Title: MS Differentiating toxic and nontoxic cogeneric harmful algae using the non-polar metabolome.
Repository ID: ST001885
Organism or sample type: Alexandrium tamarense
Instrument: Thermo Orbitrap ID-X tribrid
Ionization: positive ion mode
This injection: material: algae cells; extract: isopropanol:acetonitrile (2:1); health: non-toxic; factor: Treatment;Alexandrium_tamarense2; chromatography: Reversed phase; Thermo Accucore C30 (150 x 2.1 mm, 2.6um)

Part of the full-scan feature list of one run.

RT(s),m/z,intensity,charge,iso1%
163,698.557,3.8e6,1,41
163,583.415,3.5e6,1,38
163,712.573,2.8e6,1,45
163,730.583,2.6e6,1,47
163,792.541,1.7e6,1,56
163,724.557,1.3e6,1,45
163,611.452,1.2e6,1,33
163,713.439,5.7e5,-,-
163,770.557,5.5e5,1,47
163,832.573,3.6e6,1,44
163,416.373,3.3e6,-,-
163,436.342,2.9e6,1,29
163,393.298,2.7e6,1,21
163,478.389,1.9e6,1,39
163,414.270,1.2e6,-,-
163,388.342,1.2e6,1,25
163,492.405,1.2e6,-,-
163,458.420,6.7e5,-,-
163,279.159,5.9e5,-,-
164,697.444,5.9e5,1,57
164,792.518,5.2e6,1,54
164,760.647,5.1e6,1,49
164,742.637,4.7e6,1,49
164,765.603,4.7e6,1,49
164,708.416,3.7e6,1,35
164,722.431,2.5e6,1,40
164,666.368,2.3e6,1,41
164,715.455,2.3e6,1,51
164,746.596,1.8e6,-,-
164,759.651,1.6e6,-,-
164,764.606,1.2e6,-,-
164,402.339,1.1e6,-,-
164,769.574,1.0e6,-,-
164,665.439,1.0e6,-,-
164,659.450,9.2e5,1,48
164,610.489,8.0e5,-,-
164,758.578,6.9e5,-,-
164,606.509,6.7e5,-,-
164,376.342,6.5e5,-,-
164,839.563,6.1e5,1,48
164,843.594,5.8e5,-,-
165,772.500,3.8e6,1,50
165,381.298,3.1e6,1,23
165,621.311,3.0e6,1,35
165,643.293,2.5e6,-,-
165,955.539,2.5e6,1,65
165,647.449,2.3e6,1,48
165,739.606,1.2e6,1,54
165,647.428,1.2e6,1,31
165,741.640,1.1e6,-,-
165,686.499,8.8e5,1,46
165,359.316,8.8e5,1,21
165,777.455,8.3e5,-,-
165,699.460,6.2e5,-,-
165,874.641,6.1e5,1,52
165,625.446,5.9e5,1,60
165,625.425,5.9e5,-,-
166,694.504,1.9e6,-,-
166,680.531,1.1e6,1,48
166,694.465,5.8e5,1,60
166,341.305,5.7e5,-,-
166,760.500,1.0e6,1,39
166,1150.794,8.0e5,-,-
166,886.536,7.5e5,1,48
166,1717.048,7.5e5,1,130
167,696.484,1.0e6,1,40
167,758.557,1.0e6,1,56
167,810.496,8.4e5,1,65
167,767.473,8.1e5,-,-
167,768.477,7.8e5,-,-
167,805.429,6.4e5,-,-
167,605.420,3.8e6,1,33
167,694.504,2.7e6,1,50
167,692.488,2.3e6,1,40
167,1555.921,2.1e6,1,99
167,331.227,1.9e6,-,-
167,854.577,1.4e6,1,60
167,1741.049,1.2e6,1,116
167,868.593,1.1e6,1,42
167,899.584,9.1e5,1,39
167,173.449,8.5e5,-,-
167,332.230,8.0e5,-,-
167,886.583,7.1e5,1,51
168,642.494,2.5e6,1,50
168,948.719,5.6e5,-,-
168,532.457,5.5e5,-,-
168,728.567,1.9e6,1,34
168,794.557,1.6e6,1,46
168,610.468,1.5e6,1,33
168,670.526,1.3e6,1,53
168,979.539,1.2e6,1,59
168,699.460,9.6e5,1,34
168,738.531,8.4e5,1,67
168,417.377,7.0e5,-,-
168,675.462,6.4e5,1,61
168,896.556,6.0e5,1,35
169,662.499,1.8e6,1,37
169,806.557,1.3e6,1,64
169,667.455,6.5e5,1,32
169,367.336,2.0e6,1,31
169,622.504,9.6e5,1,49
169,698.557,9.2e5,1,37
169,636.505,9.1e5,1,47
169,722.536,9.0e5,1,50
169,712.572,8.8e5,-,-
169,690.531,6.9e5,1,38
169,904.693,5.6e5,1,46
170,945.656,8.9e5,1,47
170,706.526,8.7e5,1,58
170,657.513,7.9e5,-,-
170,860.667,5.6e5,1,57
171,700.536,1.9e6,1,38
171,884.667,9.9e5,1,48
171,779.471,7.3e5,1,47
171,764.546,5.8e5,-,-
171,741.470,5.8e5,-,-
171,774.516,4.9e6,1,43
171,736.515,3.4e6,1,52
171,909.679,7.0e5,1,52
172,868.651,2.5e6,1,50
172,635.467,1.3e6,1,44
172,463.378,9.9e5,-,-
172,338.342,6.9e5,-,-
172,1046.678,6.8e5,-,-
172,812.512,5.7e5,-,-
172,607.436,4.6e6,1,44
172,813.527,2.6e6,1,55
172,1004.631,2.0e6,1,77
172,904.724,1.4e6,1,61
172,718.526,1.3e6,1,51
172,574.468,1.1e6,-,-
172,1750.036,1.1e6,1,91
172,870.609,8.5e5,-,-
172,848.589,8.4e5,1,46
173,1559.952,5.0e6,1,91
173,333.242,3.1e6,1,24
173,866.672,1.7e6,1,62
173,856.594,1.3e6,1,63
173,784.573,9.5e5,-,-
173,824.625,6.5e5,-,-
173,769.489,1.5e6,1,50
173,688.536,1.4e6,1,54
173,807.445,7.2e5,1,37
173,1935.667,5.5e5,1,118
174,756.541,3.3e6,1,45
174,983.561,1.4e6,1,19
174,173.448,1.1e6,-,-
174,742.477,1.0e6,1,66
174,721.523,8.8e5,-,-
174,530.442,8.5e5,1,42
174,841.578,8.0e5,1,50
174,930.540,7.8e5,1,42
174,988.599,2.2e6,1,67
174,850.560,1.8e6,1,57
174,840.641,1.8e6,1,55
174,720.520,1.6e6,1,47
174,437.483,1.5e6,1,34
174,636.483,1.2e6,1,32
174,852.620,8.3e5,1,68
174,785.576,7.0e5,-,-
174,592.478,6.8e5,-,-
174,902.614,6.4e5,-,-
174,661.483,6.4e5,-,-
174,772.615,5.5e5,-,-
175,612.483,3.3e6,1,33
175,696.520,2.4e6,1,47
175,718.504,1.0e6,1,69
175,975.667,7.0e5,-,-
175,717.470,1.1e6,1,43
175,617.439,8.0e5,-,-
175,830.578,7.8e5,1,53
175,1000.599,5.8e5,1,87
176,640.515,1.5e6,1,52
176,740.546,1.2e6,1,46
176,780.493,1.1e6,1,38
176,436.342,1.0e6,1,35
177,958.698,2.7e6,1,58
177,958.558,1.5e6,1,28
177,724.551,9.5e5,1,36
177,596.489,9.3e5,1,45
177,701.476,7.9e5,-,-
177,699.460,7.6e5,1,56
177,869.573,6.2e5,1,46
177,728.588,5.7e5,-,-
177,722.535,1.2e6,1,59
177,759.661,9.6e5,1,49
177,825.584,6.0e5,1,68
177,437.435,5.6e5,1,33
178,470.504,4.5e6,1,32
178,796.615,4.3e6,1,42
178,737.761,4.2e6,1,49
178,871.620,1.7e6,1,60
178,391.366,8.1e5,1,20
178,414.442,7.7e5,1,21
178,601.444,5.6e5,1,56
178,846.609,4.4e6,1,63
178,767.486,1.6e6,1,65
178,624.520,7.2e5,1,44
179,793.486,4.5e6,1,53
179,561.451,8.4e5,1,44
179,800.531,8.3e5,1,50
179,706.719,7.7e5,1,54
179,720.541,5.9e5,-,-
179,790.562,2.4e6,1,55
179,677.478,7.0e5,1,47
180,796.573,7.5e5,1,55
180,1583.028,7.0e5,1,108
180,1607.028,3.8e6,1,110
180,1611.984,1.9e6,1,71
180,633.452,1.6e6,1,51
180,664.515,1.3e6,1,53
180,838.527,1.0e6,1,41
180,1007.860,1.0e6,1,56
180,882.609,8.1e5,1,85
180,622.504,7.5e5,1,56
180,839.542,7.1e5,-,-
180,1163.881,6.7e5,1,67
180,732.541,6.6e5,-,-
180,1797.113,6.1e5,1,77
180,578.450,6.1e5,-,-
180,874.641,6.0e5,-,-
180,1651.022,5.8e5,1,105
180,331.227,5.8e5,-,-
180,359.258,5.6e5,-,-
181,746.536,4.3e6,1,47
181,801.553,3.7e6,1,50
181,774.567,1.2e6,-,-
181,577.446,9.9e5,-,-
181,771.589,9.2e5,-,-
181,752.568,7.5e5,1,56
181,896.625,6.6e5,1,45
181,795.505,6.6e5,1,57
181,670.526,6.2e5,-,-
182,662.499,4.9e6,1,39
182,714.531,1.4e6,-,-
182,1007.570,9.3e5,1,55
182,824.531,7.8e5,1,71
182,419.316,6.6e5,-,-
182,757.544,6.2e5,-,-
182,742.472,5.6e5,-,-
182,752.589,4.9e6,1,38
182,690.531,2.1e6,1,42
182,621.472,1.9e6,1,40
182,736.573,1.5e6,1,40
182,710.499,5.5e5,-,-
183,744.520,2.1e6,1,52
183,828.599,1.5e6,1,53
183,756.493,1.2e6,1,71
183,683.521,8.0e5,-,-
183,775.570,7.7e5,1,34
183,727.494,7.1e5,1,59
183,802.583,4.7e6,1,47
183,772.551,1.5e6,1,60
183,589.446,1.0e6,-,-
183,749.475,7.3e5,1,51
183,983.570,6.7e5,1,88
183,904.724,6.5e5,1,71
183,1525.096,6.2e5,1,119
183,899.584,5.9e5,-,-
184,639.483,1.4e6,1,43
184,909.679,1.4e6,1,59
184,367.336,5.5e5,-,-
185,758.557,2.0e6,1,49
185,752.604,1.3e6,1,42
185,1066.652,1.0e6,1,81
185,674.536,9.5e5,1,48
185,682.526,3.0e6,1,40
185,338.342,1.8e6,1,19
185,868.570,1.6e6,1,66
185,793.486,1.5e6,-,-
185,667.455,1.4e6,1,41
185,651.460,1.4e6,1,66
185,675.676,1.3e6,1,58
185,742.583,1.1e6,1,42
185,751.491,1.1e6,1,45
185,737.472,1.0e6,1,46
185,766.619,9.9e5,1,44
185,687.481,9.2e5,-,-
186,708.562,3.6e6,1,46
186,724.534,2.5e6,1,53
186,646.504,2.0e6,1,56
186,790.538,8.6e5,-,-
187,713.518,1.3e6,1,41
187,636.484,9.5e5,1,35
187,882.667,7.7e5,1,65
187,822.609,7.5e5,-,-
187,764.546,7.4e5,1,61
187,796.572,6.2e5,-,-
187,649.444,5.9e5,1,54
187,860.625,1.5e6,-,-
187,627.462,1.3e6,1,37
187,644.489,1.2e6,1,29
187,898.640,8.9e5,1,69
187,742.562,8.2e5,-,-
187,609.451,7.8e5,-,-
187,614.499,7.0e5,1,58
187,851.563,6.4e5,1,78
187,760.573,6.4e5,1,44
187,698.536,5.9e5,-,-
187,808.573,5.7e5,1,59
188,1616.015,4.2e6,1,99
188,635.467,2.7e6,1,49
188,670.468,2.3e6,1,48
188,333.242,1.5e6,-,-
188,840.543,1.4e6,1,52
188,622.423,1.3e6,1,44
188,884.625,1.2e6,1,38
188,841.557,1.2e6,-,-
188,1439.022,1.1e6,1,96
188,740.546,8.9e5,1,60
188,672.520,8.2e5,1,46
188,797.520,7.6e5,1,79
188,835.476,7.2e5,-,-
188,774.609,7.1e5,1,58
188,582.473,6.9e5,-,-
189,663.502,1.6e6,-,-
189,698.499,7.4e5,-,-
189,285.242,6.5e5,-,-
189,643.476,6.1e5,-,-
189,610.447,2.1e6,1,44
189,826.546,1.9e6,1,57
189,1579.021,1.1e6,1,123
189,861.628,9.7e5,1,38
189,620.489,9.0e5,1,41
189,760.513,8.1e5,1,52
189,832.524,6.3e5,-,-
189,798.588,6.1e5,1,46
190,832.593,4.9e6,1,54
190,876.656,4.0e6,1,65
190,686.557,2.7e6,1,48
190,844.630,1.2e6,-,-
190,587.410,1.1e6,-,-
190,1028.630,8.7e5,-,-
190,730.582,8.1e5,1,57
190,843.502,7.8e5,-,-
190,714.531,1.9e6,1,48
190,605.420,1.5e6,1,48
190,331.227,7.5e5,1,33
190,598.446,6.9e5,-,-
190,433.331,6.7e5,1,34
190,616.515,6.7e5,-,-
190,742.562,6.3e5,-,-
191,627.402,3.6e6,1,39
191,787.464,1.3e6,1,55
191,810.540,7.9e5,1,45
191,649.458,5.8e5,1,35
191,478.389,5.7e5,1,39
191,888.635,4.0e6,1,64
191,870.588,2.5e6,1,45
191,638.499,2.4e6,1,34
191,930.646,1.6e6,1,55
191,841.579,1.1e6,-,-
191,906.538,1.0e6,1,85
191,797.556,7.6e5,-,-
191,799.554,7.5e5,1,48
191,652.515,6.2e5,1,29
192,818.578,3.3e6,1,53
192,664.536,1.9e6,1,52
192,642.473,1.3e6,-,-
192,830.614,1.3e6,-,-
192,812.604,1.2e6,1,47
192,954.615,1.2e6,1,52
192,611.467,1.1e6,1,41
192,664.515,1.1e6,-,-
192,670.504,1.0e6,1,40
192,622.504,9.6e5,1,55
192,624.483,8.5e5,1,34
192,976.664,8.4e5,1,58
192,1116.668,8.3e5,1,43
192,643.455,7.5e5,-,-
192,770.557,7.0e5,1,52
192,694.562,6.1e5,-,-
193,738.516,9.3e5,-,-
193,1564.063,6.7e5,-,-
193,772.572,8.4e5,-,-
194,1021.592,1.4e6,1,57
194,909.679,6.5e5,-,-
194,728.567,2.9e6,1,50
194,856.558,1.5e6,1,54
194,173.449,1.1e6,-,-
194,762.588,7.9e5,-,-
194,904.724,5.9e5,-,-
195,1744.200,3.7e6,1,165
195,784.557,9.5e5,-,-
195,733.573,6.8e5,-,-
195,1871.207,5.8e5,1,108
195,838.619,1.3e6,1,52
195,904.599,9.6e5,1,76
195,578.499,7.0e5,-,-
195,865.321,6.3e5,-,-
195,879.979,6.2e5,-,-
196,788.604,2.7e6,1,33
196,712.515,7.0e5,1,63
196,1644.168,1.8e6,1,122
197,858.540,1.6e6,1,53
197,674.520,1.3e6,-,-
197,868.672,1.0e6,1,54
198,1544.137,3.1e6,1,116
198,368.389,2.7e6,1,22
198,716.546,1.9e6,-,-
